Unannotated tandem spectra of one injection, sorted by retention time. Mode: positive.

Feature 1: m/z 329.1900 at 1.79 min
mz = 56.0457 height = 465 / mz = 70.0656 height = 863 / mz = 84.0812 height = 846 / mz = 90.8983 height = 556 / mz = 110.0713 height = 1332 / mz = 167.0929 height = 689 / mz = 172.1331 height = 1483 / mz = 271.9475 height = 751 / mz = 329.1947 height = 10000

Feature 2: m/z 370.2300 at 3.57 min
mz = 70.0654 height = 113 / mz = 81.0699 height = 416 / mz = 83.0857 height = 117 / mz = 84.0807 height = 407 / mz = 86.0963 height = 144 / mz = 93.0701 height = 158 / mz = 105.0697 height = 113 / mz = 135.1165 height = 143 / mz = 143.0856 height = 109 / mz = 157.1005 height = 123 / mz = 159.1166 height = 118 / mz = 164.1059 height = 113 / mz = 334.2383 height = 118 / mz = 336.4037 height = 111 / mz = 351.2106 height = 109 / mz = 352.2510 height = 221 / mz = 353.2481 height = 352 / mz = 370.2281 height = 10000

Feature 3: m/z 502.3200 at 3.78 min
mz = 55.0542 height = 452 / mz = 71.0494 height = 455 / mz = 84.0806 height = 1658 / mz = 86.0961 height = 698 / mz = 95.0855 height = 825 / mz = 109.1009 height = 602 / mz = 110.0712 height = 904 / mz = 116.0710 height = 1053 / mz = 120.0809 height = 834 / mz = 159.1168 height = 1063 / mz = 161.1323 height = 591 / mz = 197.1329 height = 696 / mz = 311.1684 height = 519 / mz = 345.1458 height = 1085 / mz = 502.3172 height = 10000

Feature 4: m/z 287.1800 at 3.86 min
mz = 81.0701 height = 438 / mz = 84.0810 height = 395 / mz = 93.0702 height = 420 / mz = 95.0862 height = 776 / mz = 105.0699 height = 385 / mz = 109.1015 height = 303 / mz = 130.0653 height = 363 / mz = 135.0441 height = 427 / mz = 147.1165 height = 355 / mz = 157.1018 height = 393 / mz = 168.0803 height = 305 / mz = 175.0758 height = 895 / mz = 200.1428 height = 400 / mz = 214.1600 height = 764 / mz = 228.1389 height = 1443 / mz = 269.1905 height = 423 / mz = 270.1486 height = 10000

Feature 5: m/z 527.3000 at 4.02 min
mz = 70.0654 height = 781 / mz = 79.0046 height = 526 / mz = 84.0807 height = 1080 / mz = 107.0860 height = 666 / mz = 118.1578 height = 560 / mz = 140.0686 height = 698 / mz = 191.1391 height = 612 / mz = 317.1519 height = 591 / mz = 527.2947 height = 10000

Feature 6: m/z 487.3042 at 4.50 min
mz = 55.0546 height = 1503 / mz = 81.0700 height = 3618 / mz = 93.0699 height = 2322 / mz = 95.0854 height = 5024 / mz = 105.0700 height = 2585 / mz = 107.0855 height = 5303 / mz = 109.1013 height = 3569 / mz = 119.0854 height = 4663 / mz = 121.1009 height = 4067 / mz = 127.0755 height = 1027 / mz = 131.0854 height = 3132 / mz = 133.1010 height = 3584 / mz = 135.1167 height = 2751 / mz = 145.1010 height = 3911 / mz = 147.1169 height = 3860 / mz = 149.0962 height = 4475 / mz = 157.1017 height = 2554 / mz = 159.1170 height = 5894 / mz = 161.1325 height = 3218 / mz = 171.1172 height = 2418 / mz = 173.1321 height = 5405 / mz = 175.1483 height = 4492 / mz = 185.1330 height = 2786 / mz = 187.1481 height = 4368 / mz = 189.1277 height = 1711 / mz = 199.1489 height = 2544 / mz = 201.1641 height = 1718 / mz = 203.1433 height = 2351 / mz = 205.1231 height = 1538 / mz = 213.1632 height = 1658 / mz = 219.1383 height = 1609 / mz = 221.1536 height = 1877 / mz = 231.1381 height = 1642 / mz = 233.1538 height = 2330 / mz = 441.2993 height = 1538 / mz = 487.3015 height = 10000

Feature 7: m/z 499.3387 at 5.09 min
mz = 81.0702 height = 869 / mz = 93.0701 height = 587 / mz = 95.0857 height = 926 / mz = 107.0855 height = 881 / mz = 109.1015 height = 676 / mz = 119.0862 height = 579 / mz = 121.1007 height = 1005 / mz = 159.1168 height = 786 / mz = 173.1320 height = 1201 / mz = 183.1149 height = 486 / mz = 187.1479 height = 576 / mz = 191.1443 height = 863 / mz = 211.1492 height = 574 / mz = 215.1437 height = 589 / mz = 415.2006 height = 499 / mz = 453.2981 height = 758 / mz = 499.3453 height = 10000

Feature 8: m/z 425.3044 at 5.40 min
mz = 67.0547 height = 1132 / mz = 69.0701 height = 3157 / mz = 81.0699 height = 5371 / mz = 83.0856 height = 1115 / mz = 93.0699 height = 2445 / mz = 95.0854 height = 10000 / mz = 97.1012 height = 1116 / mz = 105.0697 height = 3123 / mz = 107.0854 height = 5190 / mz = 109.1011 height = 5386 / mz = 119.0853 height = 5444 / mz = 121.1011 height = 5430 / mz = 123.1168 height = 2969 / mz = 133.1013 height = 5352 / mz = 134.1046 height = 1115 / mz = 135.1167 height = 3877 / mz = 145.1010 height = 2678 / mz = 147.1167 height = 3811 / mz = 149.0961 height = 3477 / mz = 149.1327 height = 3411 / mz = 159.1164 height = 4370 / mz = 161.1323 height = 5737 / mz = 163.1486 height = 4202 / mz = 171.1173 height = 1147 / mz = 173.1325 height = 5332 / mz = 175.1483 height = 8892 / mz = 177.1640 height = 2947 / mz = 187.1482 height = 3071 / mz = 189.1637 height = 6313 / mz = 190.1666 height = 1102 / mz = 199.1475 height = 1388 / mz = 201.1635 height = 2791 / mz = 202.1669 height = 1283 / mz = 213.1641 height = 1151 / mz = 235.1329 height = 1086 / mz = 407.2930 height = 3286

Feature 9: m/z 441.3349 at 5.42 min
mz = 67.0545 height = 1720 / mz = 69.0702 height = 1796 / mz = 81.0700 height = 6743 / mz = 83.0857 height = 1599 / mz = 93.0700 height = 2881 / mz = 95.0855 height = 10000 / mz = 105.0694 height = 4365 / mz = 107.0854 height = 5596 / mz = 109.1011 height = 6992 / mz = 119.0854 height = 8213 / mz = 121.1010 height = 6099 / mz = 123.1168 height = 3105 / mz = 131.0855 height = 2131 / mz = 133.1010 height = 5078 / mz = 135.1167 height = 5195 / mz = 145.1009 height = 3879 / mz = 147.1167 height = 6787 / mz = 149.0959 height = 2686 / mz = 149.1322 height = 6240 / mz = 157.1013 height = 1566 / mz = 159.1161 height = 3887 / mz = 161.1324 height = 4932 / mz = 163.1479 height = 4163 / mz = 171.1173 height = 2009 / mz = 173.1321 height = 7002 / mz = 175.1483 height = 6416 / mz = 177.1634 height = 4854 / mz = 187.1483 height = 3733 / mz = 189.1635 height = 7681 / mz = 191.1796 height = 1995 / mz = 199.1483 height = 1962 / mz = 201.1638 height = 3188 / mz = 203.1791 height = 8071 / mz = 233.1902 height = 1704 / mz = 423.3271 height = 1863 / mz = 441.3400 height = 5181

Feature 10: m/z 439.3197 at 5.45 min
mz = 67.0546 height = 1732 / mz = 81.0699 height = 6104 / mz = 93.0697 height = 4382 / mz = 95.0854 height = 8774 / mz = 105.0697 height = 3616 / mz = 107.0854 height = 6455 / mz = 109.1010 height = 4026 / mz = 119.0853 height = 5781 / mz = 121.1011 height = 5645 / mz = 123.1168 height = 1986 / mz = 131.0854 height = 2267 / mz = 133.1007 height = 5503 / mz = 135.1169 height = 4629 / mz = 145.1009 height = 5610 / mz = 147.1165 height = 5396 / mz = 149.0957 height = 3467 / mz = 149.1323 height = 3606 / mz = 157.1013 height = 2169 / mz = 159.1168 height = 6172 / mz = 161.1324 height = 5815 / mz = 163.1482 height = 4031 / mz = 171.1169 height = 2822 / mz = 173.1322 height = 6421 / mz = 175.1483 height = 5698 / mz = 177.1639 height = 2561 / mz = 185.1323 height = 2661 / mz = 187.1480 height = 7954 / mz = 189.1635 height = 8130 / mz = 199.1476 height = 3120 / mz = 201.1634 height = 5068 / mz = 203.1799 height = 3589 / mz = 215.1794 height = 1953 / mz = 233.1528 height = 3000 / mz = 393.3148 height = 2539 / mz = 421.3084 height = 4031 / mz = 439.3168 height = 10000

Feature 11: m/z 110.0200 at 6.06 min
mz = 67.0545 height = 1111 / mz = 72.9373 height = 334 / mz = 77.9988 height = 1664 / mz = 87.0040 height = 10000 / mz = 88.0042 height = 624 / mz = 90.9477 height = 313 / mz = 96.0092 height = 734 / mz = 97.0095 height = 306

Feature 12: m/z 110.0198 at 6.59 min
mz = 67.0545 height = 1406 / mz = 69.0701 height = 308 / mz = 72.9372 height = 343 / mz = 77.9988 height = 1323 / mz = 81.0699 height = 498 / mz = 87.0040 height = 10000 / mz = 88.0041 height = 709 / mz = 96.0092 height = 771

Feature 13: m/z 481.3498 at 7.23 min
mz = 115.0365 height = 3457 / mz = 389.3008 height = 363 / mz = 481.3502 height = 10000

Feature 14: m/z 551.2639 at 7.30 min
mz = 158.0970 height = 603 / mz = 462.8658 height = 662 / mz = 523.2696 height = 3186 / mz = 551.2664 height = 10000

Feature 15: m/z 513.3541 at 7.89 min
mz = 142.0266 height = 1592 / mz = 158.9548 height = 363 / mz = 191.0674 height = 369 / mz = 275.9572 height = 404 / mz = 301.8596 height = 328 / mz = 321.2996 height = 392 / mz = 335.1611 height = 412 / mz = 513.3551 height = 10000

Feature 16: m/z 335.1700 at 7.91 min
mz = 55.9347 height = 381 / mz = 70.9580 height = 223 / mz = 72.9373 height = 572 / mz = 81.0699 height = 107 / mz = 88.9682 height = 109 / mz = 90.9476 height = 428 / mz = 93.0698 height = 131 / mz = 128.9628 height = 103 / mz = 215.0514 height = 109 / mz = 237.0566 height = 558 / mz = 243.0668 height = 104 / mz = 255.0667 height = 307 / mz = 281.0984 height = 347 / mz = 283.1149 height = 414 / mz = 285.1296 height = 114 / mz = 329.1196 height = 324 / mz = 331.1340 height = 933 / mz = 333.1504 height = 3259 / mz = 335.1661 height = 10000

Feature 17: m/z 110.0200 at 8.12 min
mz = 67.0545 height = 471 / mz = 72.9373 height = 348 / mz = 77.9989 height = 1483 / mz = 87.0040 height = 10000 / mz = 88.0042 height = 692 / mz = 90.9476 height = 306 / mz = 96.0092 height = 715 / mz = 97.0095 height = 326

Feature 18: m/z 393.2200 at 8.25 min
mz = 72.9375 height = 340 / mz = 307.1343 height = 1552 / mz = 309.1500 height = 2812 / mz = 311.1658 height = 2318 / mz = 325.1464 height = 337 / mz = 327.1606 height = 1527 / mz = 329.1767 height = 10000 / mz = 330.1801 height = 855 / mz = 347.1874 height = 3159 / mz = 352.1942 height = 356

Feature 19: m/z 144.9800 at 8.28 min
mz = 62.9294 height = 2081 / mz = 103.9554 height = 1036 / mz = 121.9660 height = 10000 / mz = 144.9818 height = 432

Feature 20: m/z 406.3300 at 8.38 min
mz = 360.3232 height = 10000 / mz = 361.3267 height = 719 / mz = 406.3285 height = 8877

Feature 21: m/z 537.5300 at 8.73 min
mz = 95.0855 height = 660 / mz = 265.2725 height = 529 / mz = 281.2952 height = 2469 / mz = 282.2784 height = 10000 / mz = 299.3062 height = 1862 / mz = 307.2848 height = 438 / mz = 325.1716 height = 452

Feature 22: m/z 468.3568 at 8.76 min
mz = 186.0650 height = 1238 / mz = 305.2815 height = 885 / mz = 306.2856 height = 107 / mz = 468.3567 height = 10000

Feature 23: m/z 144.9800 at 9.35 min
mz = 62.9294 height = 2090 / mz = 103.9554 height = 1070 / mz = 121.9660 height = 10000 / mz = 144.9821 height = 367

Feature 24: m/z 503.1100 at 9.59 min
mz = 73.0470 height = 1388 / mz = 91.0574 height = 3225 / mz = 149.0448 height = 2108 / mz = 167.0553 height = 5425 / mz = 239.0944 height = 851 / mz = 281.0511 height = 1599 / mz = 283.0302 height = 1056 / mz = 299.0610 height = 10000 / mz = 300.0614 height = 1021 / mz = 344.9761 height = 1407 / mz = 359.0268 height = 704 / mz = 415.0369 height = 848

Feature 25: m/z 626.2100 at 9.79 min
mz = 73.0469 height = 4800 / mz = 75.0260 height = 319 / mz = 91.0572 height = 8442 / mz = 149.0453 height = 696 / mz = 167.0557 height = 1015 / mz = 223.0634 height = 5005 / mz = 224.0646 height = 360 / mz = 225.0429 height = 4656 / mz = 227.0215 height = 384 / mz = 268.9784 height = 709 / mz = 281.0511 height = 1050 / mz = 285.0090 height = 5640 / mz = 286.0090 height = 329 / mz = 297.0804 height = 942 / mz = 299.0609 height = 6406 / mz = 300.0626 height = 387 / mz = 355.0695 height = 10000 / mz = 356.0712 height = 1230 / mz = 359.0270 height = 2957 / mz = 371.1006 height = 2498 / mz = 373.0810 height = 865 / mz = 429.0877 height = 983 / mz = 447.3490 height = 325

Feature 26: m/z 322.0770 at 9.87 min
mz = 281.0502 height = 1033 / mz = 283.0310 height = 644 / mz = 299.0610 height = 10000 / mz = 300.0615 height = 1257

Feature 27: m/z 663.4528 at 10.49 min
mz = 57.0703 height = 3320 / mz = 327.0781 height = 4695 / mz = 383.1393 height = 5562 / mz = 419.9043 height = 688 / mz = 439.2041 height = 7192 / mz = 495.2654 height = 10000 / mz = 496.2695 height = 966 / mz = 551.3284 height = 3462 / mz = 589.2684 height = 560 / mz = 603.0612 height = 613 / mz = 607.3882 height = 1166

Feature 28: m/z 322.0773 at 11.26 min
mz = 281.0509 height = 1295 / mz = 283.0311 height = 1471 / mz = 299.0611 height = 10000 / mz = 300.0636 height = 632

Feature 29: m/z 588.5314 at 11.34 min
mz = 184.9618 height = 390 / mz = 191.8497 height = 368 / mz = 362.0282 height = 391 / mz = 588.5326 height = 10000

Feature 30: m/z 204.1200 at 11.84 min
mz = 72.9373 height = 722 / mz = 112.9667 height = 1011 / mz = 113.9637 height = 10000 / mz = 122.0711 height = 622 / mz = 131.9742 height = 3674 / mz = 154.9901 height = 787 / mz = 162.1029 height = 324 / mz = 163.0983 height = 507 / mz = 187.0980 height = 360

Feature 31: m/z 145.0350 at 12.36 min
mz = 62.9294 height = 874 / mz = 84.9597 height = 2233 / mz = 97.0076 height = 662 / mz = 102.9700 height = 398 / mz = 103.9551 height = 378 / mz = 121.9660 height = 4417 / mz = 122.0191 height = 10000

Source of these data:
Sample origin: Mus musculus
Instrument: Q Exactive
Extract: methanol-water (1:1)
Strain: C57BL/6N
Latitude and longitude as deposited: 42.06 N, 87.67 W
Treatment: BBS (control)
Material: stool
Sleep: sleep deprivation
Time: necropsy
Method: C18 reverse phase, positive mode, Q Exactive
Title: ONR Primary - Stool
MassIVE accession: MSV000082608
